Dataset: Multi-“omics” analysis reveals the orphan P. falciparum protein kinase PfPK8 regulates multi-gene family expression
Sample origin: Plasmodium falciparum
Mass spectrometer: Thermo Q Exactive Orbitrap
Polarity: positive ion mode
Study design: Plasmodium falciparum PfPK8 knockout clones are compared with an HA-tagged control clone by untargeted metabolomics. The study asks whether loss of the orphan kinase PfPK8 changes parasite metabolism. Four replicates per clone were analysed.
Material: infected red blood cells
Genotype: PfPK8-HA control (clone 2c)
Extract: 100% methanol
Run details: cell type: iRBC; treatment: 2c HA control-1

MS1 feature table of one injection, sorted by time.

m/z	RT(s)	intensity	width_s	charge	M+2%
99.092	539	4.6e5	15	-	-
500.189	540	5.8e5	39	-	-
998.682	541	2.0e5	15	-	-
212.085	541	1.3e5	11	-	-
356.755	542	2.0e5	6	-	-
249.108	542	1.8e5	8	-	-
517.159	542	1.8e5	18	-	-
130.966	543	4.1e5	10	-	-
262.091	543	3.0e5	36	-	-
229.155	543	2.6e5	6	-	-
100.112	543	2.5e5	16	-	-
227.677	544	2.3e5	10	-	-
957.639	544	2.2e5	15	-	-
195.102	545	1.1e6	161	-	-
161.096	545	3.4e5	28	-	-
224.111	546	1.0e6	14	-	-
239.203	546	7.1e5	17	-	-
463.215	546	3.0e5	12	-	-
581.259	546	2.3e5	6	-	-
222.093	547	3.1e5	6	-	-
298.151	547	2.9e5	8	-	-
244.201	547	2.1e5	11	-	-
515.161	548	7.2e5	59	-	-
482.198	548	2.8e5	12	-	-
373.253	548	1.3e5	5	-	-
853.502	549	5.9e5	14	1	-
720.294	549	5.7e5	10	-	-
958.392	549	3.2e5	12	-	-
349.264	549	2.6e5	5	-	-
936.411	550	5.6e5	12	1	-
443.223	550	3.9e5	8	-	-
327.207	550	2.7e5	12	-	-
268.104	551	5.3e5	10	-	-
599.402	551	4.7e5	9	-	-
618.410	551	1.3e5	9	-	-
682.521	551	1.3e5	19	-	-
131.118	552	1.2e5	18	-	-
477.296	555	6.8e5	17	-	-
88.076	555	5.4e5	15	-	-
526.373	556	4.5e5	7	-	-
412.797	556	4.3e5	8	-	-
370.200	556	3.2e5	8	-	-
245.150	556	1.9e5	11	-	-
224.128	556	1.8e5	18	-	-
104.107	556	1.7e5	8	-	-
229.155	556	1.5e5	6	-	-
739.282	557	5.2e5	17	-	-
485.333	557	3.0e5	15	-	-
243.106	557	1.6e5	14	-	-
334.187	557	1.2e5	12	-	-
300.203	558	3.7e5	12	-	-
748.581	558	3.0e5	12	-	-
144.138	559	5.1e5	8	-	-
697.541	559	4.3e5	5	-	-
845.343	559	4.2e5	5	2	-
418.200	559	4.1e5	9	-	-
235.689	559	4.0e5	6	-	-
607.242	559	3.8e5	10	-	-
413.207	559	3.8e5	5	-	-
260.148	559	1.6e5	12	-	-
195.123	559	1.3e5	12	-	-
239.159	560	5.5e5	13	-	-
312.265	560	4.0e5	6	-	-
378.214	560	1.3e5	7	-	-
239.058	561	1.3e6	24	-	-
100.076	561	1.1e6	29	-	-
568.158	561	3.3e5	9	-	-
132.065	561	1.6e5	8	-	-
790.626	561	1.5e5	7	-	-
835.351	562	7.6e5	6	-	-
414.235	562	6.1e5	19	-	-
240.135	562	5.9e5	9	-	-
340.206	562	3.8e5	8	-	-
221.095	562	2.0e5	14	-	-
232.154	562	1.8e5	23	-	-
284.221	562	1.7e5	18	-	-
745.556	562	1.5e5	8	-	-
102.091	562	1.4e5	27	-	-
144.982	563	1.1e6	133	-	-
1083.438	563	3.5e5	5	-	-
477.094	563	3.9e5	22	-	-
194.118	563	1.3e5	10	-	-
738.288	564	9.0e5	63	-	-
409.211	564	3.7e5	12	-	-
235.689	566	5.9e5	7	-	-
219.097	566	5.9e5	20	-	-
652.333	566	4.2e5	20	-	-
104.070	566	4.0e5	7	-	-
111.044	566	2.9e5	12	-	-
1084.441	566	2.1e5	7	-	-
440.251	566	1.6e5	8	-	-
231.170	567	5.3e5	5	-	-
171.101	568	1.7e5	9	-	-
340.217	569	4.4e5	10	-	-
100.076	570	1.3e6	54	-	-
965.393	571	2.4e5	20	-	-
242.115	571	1.9e5	12	-	-
131.118	571	1.7e5	9	-	-
166.050	572	3.8e5	28	-	-
1113.133	572	3.7e5	8	-	-
137.046	572	3.4e5	6	-	-
113.107	572	3.0e5	29	-	-
300.204	572	1.6e5	6	-	-
239.151	573	1.4e6	15	-	-
240.083	573	6.1e5	12	-	-
1074.451	573	2.3e5	20	-	-
225.098	574	2.3e5	19	-	-
348.257	575	5.8e5	4	-	-
239.009	576	1.4e6	20	-	-
239.195	576	7.6e5	14	-	-
179.106	576	6.3e5	4	-	-
1193.003	576	1.9e5	7	-	-
476.932	576	1.8e5	7	-	-
259.165	577	1.1e6	80	-	-
477.297	577	1.1e6	15	-	-
477.317	577	6.8e5	31	-	-
136.062	577	4.4e5	6	-	-
192.138	577	1.9e5	14	-	-
477.478	578	3.1e5	18	-	-
339.252	578	2.0e5	6	-	-
250.119	580	5.2e5	9	-	-
357.284	580	4.1e5	36	-	-
221.095	580	3.9e5	12	-	-
224.128	580	2.1e5	14	-	-
409.211	582	1.9e5	9	-	-
299.713	582	5.4e5	7	-	-
248.150	582	2.8e5	7	-	-
451.198	583	4.8e5	12	-	-
845.343	583	4.8e5	17	-	-
340.303	584	5.2e5	9	-	-
581.297	585	1.1e6	19	-	-
1192.000	585	5.2e5	7	-	-
299.221	585	4.2e5	5	-	-
816.703	585	2.3e5	8	-	-
239.014	586	1.2e6	9	-	-
977.381	586	6.2e5	16	-	-
88.075	586	6.2e5	10	-	-
964.895	586	4.4e5	6	-	-
509.418	586	3.5e5	9	-	-
230.140	587	1.7e5	7	-	-
374.236	588	8.6e5	17	-	-
719.302	588	5.2e5	15	-	-
239.209	590	1.1e6	21	-	-
279.159	590	4.9e5	25	-	-
846.343	590	2.5e5	8	-	-
131.118	590	2.0e5	15	-	-
815.698	591	7.2e5	17	-	-
413.290	591	6.9e5	17	-	-
753.258	591	6.6e5	16	-	-
242.114	591	4.3e5	15	-	-
790.558	591	2.3e5	5	-	-
455.216	591	2.1e5	9	-	-
924.399	592	5.3e5	7	-	-
340.217	592	4.8e5	12	-	-
1033.768	592	4.0e5	6	-	-
378.213	592	1.9e5	9	-	-
312.265	592	1.9e5	12	-	-
500.190	593	5.0e5	8	-	-
100.112	593	1.8e5	16	-	-
258.279	594	1.2e6	33	-	-
685.300	594	1.0e6	5	-	-
239.159	594	9.2e5	11	-	-
1113.134	594	7.0e5	12	-	-
214.090	594	5.9e5	16	-	-
412.798	594	5.5e5	7	-	-
169.086	594	2.5e5	11	-	-
161.096	594	2.3e5	14	-	-
477.076	595	5.2e5	12	-	-
409.211	595	2.3e5	7	-	-
1073.451	596	8.3e5	19	-	-
339.253	596	2.6e5	8	-	-
234.134	596	2.4e5	23	-	-
104.070	596	2.0e5	23	-	-
954.902	597	8.4e5	7	-	-
477.316	597	8.0e5	14	-	-
1193.499	597	5.6e5	24	-	-
1112.467	597	4.2e5	35	-	-
145.097	598	1.3e6	118	-	-
341.764	598	7.0e5	7	-	-
212.121	598	4.0e5	5	-	-
300.203	598	2.4e5	19	-	-
508.414	599	1.2e6	44	-	-
213.098	599	7.3e5	14	-	-
923.397	599	6.5e5	7	-	-
299.713	599	5.0e5	7	-	-
735.572	599	4.1e5	21	-	-
964.392	599	3.6e5	17	-	-
804.850	600	1.0e6	11	-	-
200.098	600	9.8e5	7	-	-
284.164	600	7.4e5	7	-	-
685.801	600	7.3e5	5	-	-
425.207	600	7.0e5	5	-	-
249.108	600	6.3e5	7	-	-
451.197	600	5.6e5	5	-	-
413.789	600	3.0e5	13	-	-
244.154	601	4.2e5	21	-	-
241.154	601	4.0e5	16	-	-
240.084	602	9.6e5	9	-	-
976.385	602	8.6e5	74	-	-
697.539	602	2.6e5	15	-	-
685.300	604	9.5e5	8	-	-
923.899	604	8.2e5	14	2	-
455.350	604	6.3e5	13	-	-
805.849	604	5.2e5	7	-	-
131.117	604	3.8e5	6	-	-
221.096	604	2.0e5	9	-	-
804.348	606	9.8e5	17	-	-
478.279	606	5.3e5	13	-	-
216.159	606	2.4e5	9	-	-
217.108	607	4.7e5	20	-	-
719.539	607	4.5e5	17	-	-
231.171	607	4.5e5	10	-	-
228.269	607	3.6e5	14	-	-
273.084	608	1.1e6	6	-	-
425.207	608	7.7e5	6	-	-
229.155	608	4.5e5	9	-	-
477.113	609	1.3e6	11	-	-
138.043	609	1.2e6	10	-	-
169.086	609	1.8e5	16	-	-
477.262	610	1.3e6	6	-	-
137.050	610	1.1e6	14	-	-
302.125	611	1.4e6	11	-	-
469.338	612	2.2e5	15	-	-
137.035	613	7.9e5	4	-	-
880.381	613	5.9e5	14	-	-
104.070	613	2.2e5	9	-	-
116.071	614	2.2e5	8	-	-
146.081	615	3.0e5	23	-	-
221.096	615	2.8e5	8	-	-
797.843	616	4.8e5	5	-	-
477.112	617	1.4e6	5	-	-
88.075	617	5.8e5	5	-	-
224.128	617	2.3e5	12	-	-
789.619	618	2.5e5	8	-	-
148.060	619	3.2e5	27	-	-
477.317	620	1.2e6	5	-	-
88.076	620	7.7e5	4	-	-
235.689	620	6.0e5	5	-	-
243.106	620	2.4e5	26	-	-
240.141	621	7.1e5	6	-	-
112.050	621	6.1e5	10	-	-
746.568	622	6.2e5	9	-	-
1074.462	622	2.9e5	7	-	-
1112.801	624	1.0e6	8	-	-
1271.869	624	6.1e5	4	-	-
357.284	625	3.2e5	8	-	-
1192.168	626	1.1e6	7	-	-
696.538	626	9.7e5	6	-	-
476.927	626	7.0e5	9	-	-
177.127	626	3.9e5	7	-	-
1112.132	627	1.3e6	10	1	-
152.037	627	1.0e6	11	-	-
466.197	627	7.2e5	8	-	-
451.197	627	3.5e5	11	-	-
106.045	627	3.2e5	15	-	-
1191.834	628	1.2e6	16	1	-
105.933	628	8.2e5	11	-	-
1272.200	628	7.9e5	15	-	-
119.300	629	1.3e6	24	-	-
284.164	629	8.8e5	16	-	-
392.288	629	8.3e5	8	-	-
1032.769	629	3.9e5	6	-	-
835.854	630	1.3e6	15	2	-
113.107	630	3.5e5	11	-	-
1271.532	630	1.0e6	8	-	-
1271.867	630	9.4e5	5	-	-
1192.000	632	1.2e6	18	1	-
1193.499	632	1.2e6	15	-	-
1033.435	632	9.3e5	25	-	-
1112.467	633	1.1e6	5	1	-
719.303	635	8.5e5	16	-	-
171.149	636	1.2e6	47	-	-
100.075	636	1.2e6	28	-	-
131.118	636	3.7e5	18	-	-
425.206	637	1.1e6	10	-	-
148.060	637	3.7e5	11	-	-
243.105	638	6.8e5	5	-	-
477.480	638	6.4e5	11	-	-
242.115	638	5.6e5	22	-	-
1191.837	639	7.4e5	5	-	-
451.197	639	2.9e5	9	-	-
455.217	640	9.8e5	21	-	-
240.083	640	8.5e5	9	-	-
780.850	641	2.5e5	10	-	-
475.222	641	1.2e6	12	-	-
738.287	642	9.6e5	9	-	-
846.398	642	9.1e5	9	-	-
340.216	642	5.6e5	17	-	-
753.258	642	3.9e5	8	-	-
146.980	643	4.9e5	85	-	-
122.096	643	4.3e5	203	-	-
250.119	644	3.7e5	6	-	-
476.225	644	2.7e5	9	-	-
253.121	645	2.6e5	8	-	-
100.076	646	9.7e5	6	-	-
739.284	646	5.0e5	9	-	-
124.087	646	3.6e5	153	-	-
599.401	646	3.1e5	7	-	-
161.096	646	2.9e5	24	-	-
172.170	646	2.5e5	6	-	-
228.269	646	2.5e5	11	-	-
362.217	646	1.7e5	9	-	-
507.186	647	1.1e6	7	1	-
788.614	647	1.0e6	52	1	-
762.598	647	8.7e5	47	-	-
515.160	647	8.1e5	8	-	-
499.242	647	5.6e5	7	-	-
508.415	647	5.4e5	12	-	-
104.070	647	4.7e5	7	-	-
402.268	647	4.6e5	193	-	-
235.689	647	4.3e5	20	-	-
678.348	647	3.2e5	15	-	-
409.211	647	2.9e5	8	-	-
334.185	647	2.3e5	6	-	-
556.265	648	5.2e5	13	-	-
622.286	648	5.2e5	14	1	-
334.259	648	2.5e5	4	-	-
232.154	648	2.0e5	8	-	-
758.568	648	2.0e5	23	-	-
515.224	649	2.3e5	8	-	-
788.544	649	1.3e5	13	-	-
132.112	650	1.3e6	11	-	-
283.070	650	2.7e5	20	-	-
166.086	650	2.7e5	32	-	-
790.626	650	2.2e5	40	-	-
716.520	650	1.8e5	6	-	-
262.164	650	1.4e5	8	-	-
682.520	650	1.3e5	8	-	-
221.093	651	2.4e5	10	-	-
133.099	651	2.3e5	11	-	-
313.249	651	2.1e5	7	-	-
230.113	651	1.7e5	21	-	-
318.191	651	1.3e5	8	-	-
760.585	652	1.4e6	50	1	-
400.182	652	1.3e6	9	1	-
171.113	652	9.1e5	112	-	-
718.538	652	9.0e5	112	1	-
422.178	652	8.3e5	12	1	-
291.070	652	6.9e5	10	1	-
746.569	652	6.7e5	113	-	-
813.684	652	6.2e5	53	1	-
263.196	652	5.4e5	9	-	-
529.169	652	3.9e5	8	-	-
276.119	652	3.9e5	14	-	-
171.102	652	3.2e5	50	-	-
271.319	652	3.2e5	39	-	-
349.766	652	3.1e5	48	-	-
111.044	652	3.1e5	10	-	-
744.553	652	3.1e5	84	-	-
545.143	652	2.6e5	7	-	-
748.581	652	2.6e5	47	-	-
297.145	652	2.4e5	6	-	-
100.112	652	2.3e5	10	-	-
417.198	652	2.1e5	8	-	-
640.586	652	1.9e5	28	-	-
726.623	652	1.7e5	12	-	-
114.091	652	1.7e5	5	-	-
194.084	652	1.7e5	8	-	-
282.192	652	1.6e5	9	-	-
304.176	652	1.5e5	5	-	-
332.182	652	1.5e5	8	-	-
452.360	652	1.5e5	13	-	-
218.139	652	1.4e5	12	-	-
155.107	652	1.4e5	8	-	-
225.160	652	1.4e5	5	-	-
734.569	653	9.6e5	59	1	-
259.165	653	9.3e5	255	-	-
815.699	653	5.5e5	44	1	-
343.190	653	2.9e5	11	-	-
211.593	653	2.7e5	12	-	-
786.599	653	2.3e5	35	-	-
787.668	653	1.9e5	37	-	-
559.151	653	1.8e5	5	-	-
405.806	653	1.8e5	9	-	-
754.654	653	1.7e5	7	1	-
283.125	653	1.7e5	7	-	-
244.174	653	1.6e5	18	-	-
177.091	654	1.8e5	8	-	-
196.134	654	1.2e5	6	-	-
176.066	654	1.2e5	6	-	-
307.044	655	5.2e5	10	-	-
366.187	655	3.4e5	12	-	-
747.573	655	3.1e5	109	-	-
742.537	655	1.9e5	11	-	-
154.084	655	5.9e5	13	-	-
455.250	655	2.1e5	25	-	-
442.255	655	1.9e5	18	-	-
277.731	655	1.3e5	27	-	-
784.583	655	1.2e5	9	-	-
463.219	656	2.3e5	13	-	-
132.085	656	1.8e5	13	-	-
407.172	656	1.5e5	13	-	-
745.556	656	1.4e5	10	-	-
144.982	657	9.7e5	86	-	-
132.094	657	4.7e5	5	-	-
319.170	657	3.6e5	14	1	-
114.055	657	2.6e5	21	-	-
348.774	657	2.3e5	7	-	-
133.072	657	1.9e5	21	-	-
462.232	657	1.5e5	11	-	-
